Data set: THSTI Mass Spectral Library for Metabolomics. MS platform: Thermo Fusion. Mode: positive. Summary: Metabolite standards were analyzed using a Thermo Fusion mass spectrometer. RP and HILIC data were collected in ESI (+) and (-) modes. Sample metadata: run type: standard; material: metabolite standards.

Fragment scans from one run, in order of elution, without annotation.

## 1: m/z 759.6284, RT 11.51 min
376.2889 58
377.2920 5
394.2996 100
395.3028 7
408.3151 4
422.2945 58
423.2978 5

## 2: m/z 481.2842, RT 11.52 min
87.0466 3
96.9439 2
120.8994 3
144.0130 3
220.7642 3
295.8867 3
481.2850 100

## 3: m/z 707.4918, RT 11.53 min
165.1614 1
209.0790 1
266.7468 1
292.9730 1
328.8252 1
560.3764 1
608.4647 1
707.4923 100

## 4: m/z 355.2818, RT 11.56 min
80.0276 2
80.0537 2
81.9011 2
85.0659 2
85.1017 2
95.0862 4
109.1019 2
131.0021 3
149.0130 3
197.9487 2
307.0302 2
355.2820 100

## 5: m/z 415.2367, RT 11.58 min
112.9911 3
119.0857 4
131.0018 3
295.1946 30
296.1978 2
313.2053 100
314.2086 8
327.2209 7
331.2158 16

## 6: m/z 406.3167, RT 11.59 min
360.3169 5
376.3064 9
378.3218 100
379.3249 14
396.3326 57
397.3362 9
406.3160 9

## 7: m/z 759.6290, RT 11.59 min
376.2888 58
377.2916 4
394.2995 100
395.3029 7
408.3151 3
422.2945 60
423.2982 5

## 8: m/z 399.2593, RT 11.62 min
133.0348 11
161.0297 100
162.0321 5

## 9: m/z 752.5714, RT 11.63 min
295.1944 29
313.2052 100
314.2103 4
327.2206 8
331.2158 20
369.2308 12
376.2920 7
394.2990 13
415.2400 7
422.2971 5

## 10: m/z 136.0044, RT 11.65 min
56.9910 2
58.0615 3
62.9991 3
77.0986 2
84.9605 100
88.9914 67
89.9631 5
91.0551 20
102.9709 5
103.0067 3
107.0018 46
107.0863 5
109.0113 4
121.0174 3
125.0122 8

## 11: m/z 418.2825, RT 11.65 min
58.9358 7
80.9486 100
90.9769 71
123.1177 10
202.1090 12
317.2000 37

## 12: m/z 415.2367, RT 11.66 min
90.9764 2
112.9909 2
119.0857 25
131.0017 4
149.0117 2
295.1945 31
296.1981 3
313.2051 100
314.2086 7
327.2213 6
331.2158 17
387.1514 4
405.1622 3

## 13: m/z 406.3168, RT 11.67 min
97.9031 5
139.9999 5
226.9575 6
261.8200 6
376.3091 7
378.3219 100
396.3326 54
397.3376 7

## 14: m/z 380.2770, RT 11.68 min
86.9584 26
90.9774 34
92.0794 27
94.0270 100
136.0745 31
146.8711 24
161.0032 22
202.1089 37
222.1484 47
227.0969 36

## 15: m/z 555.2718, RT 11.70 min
78.0956 4
81.0351 4
90.9773 12
105.0369 3
137.9440 3
220.9365 21
282.9072 17
292.7706 3
350.8943 14
357.1480 36
421.2027 22
494.5098 4
550.5120 3
555.2726 100

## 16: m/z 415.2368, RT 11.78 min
112.9912 3
119.0857 10
131.0017 3
149.0121 2
295.1946 32
313.2052 100
314.2085 8
327.2210 7
331.2158 16
357.1467 2
387.1515 5
405.1623 3

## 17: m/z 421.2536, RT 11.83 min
90.9769 100
151.0016 2
169.0125 2
182.9507 12
301.2137 6
318.2040 3
353.2663 16
376.2906 3
394.3032 3

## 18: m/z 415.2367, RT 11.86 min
112.9912 3
131.0018 3
149.0123 2
295.1948 35
296.1981 3
313.2053 100
314.2087 7
327.2209 7
331.2158 14

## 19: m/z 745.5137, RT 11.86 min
295.1945 29
313.2052 100
314.2085 6
327.2208 7
331.2156 17
357.1469 2
369.2314 13
387.2419 6
415.2370 6

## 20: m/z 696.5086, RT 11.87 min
295.1946 31
296.1978 2
313.2052 100
314.2085 6
327.2209 7
331.2159 17
338.2372 5
366.2320 5
369.2315 11
415.2371 5

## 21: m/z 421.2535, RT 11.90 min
90.9769 100
181.8856 2
182.9521 14
301.2129 3
317.1994 3
318.2040 9
336.2167 2
353.2660 14

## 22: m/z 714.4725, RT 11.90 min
95.0858 9
109.1021 6
159.9819 15
170.0028 12
173.9977 16
184.0183 20
188.0133 25
198.0340 26
202.0288 13
212.0496 33
226.0652 30
240.0809 38
254.0966 25
257.2479 7
266.1709 6
268.1121 17
308.1435 18
309.1537 7
310.1591 73
311.1669 40
313.2740 75
314.2798 6
329.1776 100
337.1856 5
343.1938 7
347.1884 15
385.2024 6
403.2145 14

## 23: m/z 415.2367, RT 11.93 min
131.0018 3
149.0123 5
295.1947 30
296.1979 2
313.2053 100
314.2086 7
327.2210 27
328.2242 2
331.2158 14
336.2213 3
345.2315 5

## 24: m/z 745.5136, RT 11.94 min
295.1946 30
313.2054 100
314.2087 6
327.2209 7
331.2159 17
357.1472 3
369.2315 13
387.2422 6
415.2372 7

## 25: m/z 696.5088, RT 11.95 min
295.1947 27
313.1759 3
313.2052 100
314.2086 5
327.2207 7
331.2159 17
338.2375 5
366.2322 5
369.2315 10
415.2365 6

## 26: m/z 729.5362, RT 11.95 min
143.0191 5
161.0297 100
162.0309 2
313.2732 9
315.2385 14
333.2487 25
353.2540 2
371.2644 82
372.2667 10
381.2489 4
399.2599 33
400.2614 4
609.4954 9

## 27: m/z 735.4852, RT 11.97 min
295.1947 29
313.2052 100
314.2095 7
327.2210 7
331.2162 18
369.2319 11
387.2417 10

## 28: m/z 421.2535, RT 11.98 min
90.9769 100
151.0018 4
182.9509 16
202.1092 3
301.2141 4
317.2002 2
318.2035 8
353.2693 13
394.3027 2

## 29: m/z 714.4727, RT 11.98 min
95.0859 10
109.1021 7
155.9880 5
159.9819 15
170.0027 14
173.9975 15
184.0182 24
188.0132 34
198.0338 32
202.0286 14
212.0496 37
226.0652 34
240.0808 35
254.0965 26
257.2495 7
268.1122 19
308.1434 20
309.1518 7
310.1591 67
311.1668 40
313.2739 72
314.2791 5
329.1774 100
330.1827 5
343.1928 9
347.1881 16
385.2039 9
403.2143 14

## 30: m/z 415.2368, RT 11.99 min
131.0017 3
149.0123 5
295.1947 30
296.1981 2
313.2054 100
314.2087 7
327.2210 27
328.2243 2
331.2159 15
336.2214 3
345.2315 5

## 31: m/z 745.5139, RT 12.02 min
295.1946 31
313.2053 100
314.2089 6
327.2209 6
331.2158 16
357.1476 5
369.2315 12
387.2422 6
415.2368 7

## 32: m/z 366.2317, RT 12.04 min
84.9599 19
123.1175 3
233.7888 2
318.2130 8
320.2257 33
321.2335 4
336.2234 10
338.2368 100
339.2414 6

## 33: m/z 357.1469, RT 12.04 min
90.8585 20
90.9771 20
134.8385 19
202.1092 36
357.1497 100

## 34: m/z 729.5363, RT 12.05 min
143.0199 6
161.0297 100
195.8727 3
266.0673 3
305.2766 3
313.2772 13
315.2405 11
333.2488 22
371.2644 86
399.2597 34
400.2649 9
512.3365 3
609.4978 4
699.0606 3

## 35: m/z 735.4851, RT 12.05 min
154.1935 2
295.1949 32
313.2051 100
314.2100 4
314.9403 2
327.2231 8
331.2167 14
369.2346 12
387.2422 14
589.3930 2

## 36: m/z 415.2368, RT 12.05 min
131.0017 2
149.0123 5
295.1947 30
296.1980 2
313.2054 100
314.2087 7
327.2209 26
328.2241 2
331.2158 15
336.2212 3
345.2316 5

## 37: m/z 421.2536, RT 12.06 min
76.0554 3
84.0813 4
90.9769 100
104.9162 4
123.1184 3
151.0019 17
164.9854 5
182.9508 48
202.1087 9
244.0772 4
259.9463 4
301.1939 4
301.2130 6
302.8167 4
318.2025 8
353.2685 15

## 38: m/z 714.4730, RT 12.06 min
51.0339 3
95.0864 14
109.1020 6
127.9929 5
129.0391 3
155.9874 4
159.9828 13
170.0038 16
173.9988 15
184.0116 4
184.0196 21
188.0132 27
198.0339 27
202.0299 7
212.0494 36
226.0658 25
240.0808 31
254.0972 25
257.2495 4
268.1119 22
308.1427 21
310.1591 78
311.1666 33
313.2741 66
329.1777 100
347.1903 16
403.2163 12
497.1382 3

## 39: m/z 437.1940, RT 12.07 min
62.9933 4
73.8979 5
77.8834 4
107.9676 15
134.8553 4
202.1087 5
245.7714 4
313.2066 6
335.8720 4
437.1934 100

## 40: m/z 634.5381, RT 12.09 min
50.9565 4
99.9672 4
103.1298 5
133.1235 5
304.2452 5
304.2635 30
353.2664 100
452.8427 5

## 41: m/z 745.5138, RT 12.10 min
295.1946 28
313.2052 100
314.2091 6
327.2234 5
331.2155 17
357.1473 12
369.2312 11
387.2419 7
415.2379 7

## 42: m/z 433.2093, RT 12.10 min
68.0048 5
83.0863 7
86.0174 6
95.0862 7
148.9751 7
148.9904 8
150.9901 100
162.9695 6
163.0275 8
164.9853 17
166.9850 63
169.0018 8
173.0119 13
181.0529 10
187.0272 6
189.0070 27
192.9800 21
194.9800 53
202.1085 14
295.1976 8
313.2076 31
313.2762 28
330.1832 26

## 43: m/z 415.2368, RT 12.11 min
119.0858 3
131.0027 2
149.0123 5
295.1945 26
296.1983 2
313.1756 3
313.2053 100
314.2086 7
327.2209 25
328.2238 2
331.2157 17
336.2210 3
345.2314 5
387.1519 2

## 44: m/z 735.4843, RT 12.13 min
70.0628 11
91.0355 10
126.9530 12
253.9217 14
295.1960 23
313.2054 100
414.4628 10
731.9230 11

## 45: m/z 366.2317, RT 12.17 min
63.0335 9
67.0520 10
68.0297 9
81.0706 9
84.9602 15
94.8746 9
116.9204 10
279.0616 9
320.2287 14
338.2369 100

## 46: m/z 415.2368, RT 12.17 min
119.0857 5
131.0018 3
149.0122 4
295.1946 24
313.2052 100
314.2086 7
327.2208 22
331.2157 17
336.2205 3
345.2315 4
387.1512 4

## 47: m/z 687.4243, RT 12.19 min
69.9519 8
77.8934 8
96.9470 8
266.2932 9
294.8742 10
357.1475 100
384.2011 10
387.8934 9
515.0905 9
523.9730 11
557.0560 13

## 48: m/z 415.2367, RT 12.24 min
112.9919 3
119.0857 12
131.0027 4
295.1947 29
313.2052 100
314.2088 7
327.2238 4
331.2158 17
357.1503 3
387.1511 6

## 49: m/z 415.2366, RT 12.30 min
72.0794 2
95.8923 2
119.0858 31
123.1177 2
131.0024 2
149.0132 3
265.2079 2
295.1946 30
313.2050 100
314.2112 8
327.2236 7
331.2161 15
387.1546 7

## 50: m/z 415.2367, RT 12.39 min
52.9745 5
72.8877 5
73.0903 7
85.0443 5
117.0713 5
119.0858 100
131.1177 5
295.1968 25
303.2089 7
313.2047 69
324.2048 6
331.2181 9
353.1530 6

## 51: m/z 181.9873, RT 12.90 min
53.9996 6
55.9513 5
68.0499 5
84.9599 100
90.9485 74
91.9563 32
102.9485 10
104.9640 10
108.9590 7
118.9433 6
119.9510 20
149.0242 7
166.9865 7
